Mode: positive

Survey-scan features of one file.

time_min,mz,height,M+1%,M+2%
5.16,393.198,7.3e1,-,-
5.17,793.188,4.5e1,39,-
5.17,595.278,2.6e1,-,-
5.18,588.315,6.7e1,-,-
5.18,655.179,5.8e1,-,-
5.18,336.183,2.6e1,-,-
5.18,799.170,4.1e1,-,-
5.18,550.229,2.6e1,-,-
5.18,656.196,2.5e1,-,-
5.19,503.183,5.9e1,-,-
5.19,601.171,4.7e1,-,-
5.20,503.189,7.1e1,-,-
5.21,433.114,6.7e1,-,-
5.21,113.964,5.3e1,-,-
5.21,535.277,4.3e1,-,-
5.21,495.290,3.0e1,-,-
5.22,130.967,3.7e1,-,-
5.23,801.235,6.0e1,52,-
5.23,550.241,4.2e1,-,-
5.23,357.133,3.8e1,-,-
5.23,351.071,3.8e1,-,-
5.23,509.137,2.3e1,-,-
5.23,263.970,4.6e1,-,-
5.23,209.153,2.9e1,-,-
5.24,401.156,5.8e1,-,-
5.24,105.034,3.8e1,-,-
5.24,333.202,2.9e1,-,-
5.24,762.257,2.3e1,-,-
5.28,433.161,6.4e1,-,-
5.29,829.179,8.2e1,38,-
5.29,1241.391,6.7e1,67,-
5.29,1530.289,6.3e1,111,-
5.29,592.048,5.1e1,-,-
5.29,1040.182,4.8e1,-,-
5.29,469.039,3.7e1,-,-
5.29,332.085,3.4e1,-,-
5.29,633.082,3.1e1,-,-
5.29,898.124,2.4e1,-,-
5.30,757.197,8.9e1,32,-
5.30,588.079,6.7e1,-,-
